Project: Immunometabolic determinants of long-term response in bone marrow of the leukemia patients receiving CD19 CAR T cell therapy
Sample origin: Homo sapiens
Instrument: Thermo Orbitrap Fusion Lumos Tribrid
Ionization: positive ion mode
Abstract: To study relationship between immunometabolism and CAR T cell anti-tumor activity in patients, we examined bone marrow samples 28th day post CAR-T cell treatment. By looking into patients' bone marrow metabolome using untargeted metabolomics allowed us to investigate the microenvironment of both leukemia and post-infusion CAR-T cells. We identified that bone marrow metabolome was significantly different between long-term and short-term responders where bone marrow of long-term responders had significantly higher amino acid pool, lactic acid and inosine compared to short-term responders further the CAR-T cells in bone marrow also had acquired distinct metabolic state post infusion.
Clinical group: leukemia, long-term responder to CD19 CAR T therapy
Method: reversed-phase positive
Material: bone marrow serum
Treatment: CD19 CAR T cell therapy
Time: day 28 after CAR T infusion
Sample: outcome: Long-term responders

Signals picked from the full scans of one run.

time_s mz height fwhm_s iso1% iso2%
363 143.040 1.7e6 6 - -
363 453.246 1.5e6 2 48 -
364 652.806 8.1e5 2 57 -
364 130.008 1.8e6 3 - -
365 126.136 9.5e5 3 - -
365 128.951 1.2e6 6 - -
366 143.040 1.6e6 3 - -
367 246.170 2.2e6 3 11 -
368 207.149 3.5e6 2 13 -
368 283.175 2.4e6 3 10 -
368 300.202 2.1e6 3 14 -
368 305.157 9.8e5 3 16 -
368 126.136 8.3e5 3 - -
368 137.987 1.9e6 14 - -
369 316.212 5.0e6 2 18 -
369 247.144 2.0e6 2 17 -
369 188.071 9.7e5 3 13 -
369 102.013 7.2e5 37 - -
370 295.129 1.8e6 2 11 -
370 158.003 4.2e6 153 - -
370 128.951 1.1e6 9 - -
371 246.170 1.7e6 3 - -
371 294.861 7.8e5 2 53 -
371 577.272 7.4e5 3 - -
372 300.199 2.4e6 2 33 -
372 599.390 9.1e5 3 42 -
373 143.040 1.7e6 13 - -
374 130.008 1.8e6 5 - -
375 114.091 1.1e6 6 - -
375 221.165 1.1e6 3 17 -
375 126.136 9.6e5 6 7 -
375 573.313 9.1e5 3 - -
375 278.186 7.1e5 2 - -
375 272.186 7.1e5 3 - -
375 572.712 3.2e6 3 - -
375 572.912 2.6e6 3 - -
375 572.511 1.9e6 2 - -
375 573.113 1.6e6 3 - -
375 715.638 1.4e6 3 58 -
375 715.387 1.0e6 2 132 -
376 704.158 2.1e6 3 - -
376 703.958 1.9e6 3 - -
376 704.359 1.6e6 2 - -
376 879.695 1.2e6 2 108 -
376 879.945 1.1e6 3 63 -
376 703.757 9.4e5 2 34 -
376 704.559 8.1e5 3 - -
376 130.159 8.6e5 2 - -
377 344.228 2.9e6 3 18 -
377 196.085 1.6e6 2 - -
377 327.201 1.5e6 3 - -
377 138.066 1.1e6 2 - -
377 344.047 7.4e5 2 - -
377 167.053 7.0e5 2 - -
377 293.036 6.5e5 2 - -
378 573.273 1.9e6 3 - -
378 130.008 1.8e6 4 - -
378 573.023 1.7e6 3 108 -
378 576.476 1.3e6 2 - -
378 197.128 1.3e6 2 - -
378 576.275 1.3e6 3 - -
378 128.951 1.1e6 4 - -
378 576.676 8.5e5 2 - -
378 576.075 7.5e5 2 - -
379 635.833 8.4e5 2 - -
379 603.791 3.9e6 3 66 -
379 113.964 2.2e6 42 - -
379 508.667 2.0e6 2 - -
379 508.868 1.4e6 2 - -
379 508.467 1.1e6 2 - -
379 635.582 9.2e5 2 41 -
379 509.068 7.7e5 2 - -
379 358.207 7.1e5 2 - -
379 635.331 6.1e5 2 - -
380 263.139 1.6e6 2 - -
380 675.818 1.2e6 2 65 -
380 169.977 9.2e5 37 - -
380 632.302 6.3e5 2 - -
381 538.081 2.4e6 2 - -
381 768.849 1.8e6 2 78 -
381 538.282 1.7e6 2 - -
381 537.881 1.7e6 2 - -
381 538.482 1.2e6 2 - -
381 510.759 1.2e6 3 59 -
381 672.350 1.1e6 2 - -
381 126.136 9.8e5 10 - -
381 672.099 7.8e5 2 98 -
381 264.159 7.6e5 21 - -
381 125.060 6.8e5 3 - -
381 123.040 6.4e5 55 - -
381 162.998 4.4e6 32 - -
381 280.154 1.5e6 2 - -
381 154.990 6.7e5 52 - -
382 506.758 3.9e6 2 - -
382 506.507 3.1e6 2 79 -
382 248.222 1.8e6 2 - -
382 138.986 1.0e6 2 - -
382 675.007 1.0e6 2 96 -
383 143.039 2.0e6 8 - -
383 128.951 1.5e6 8 - -
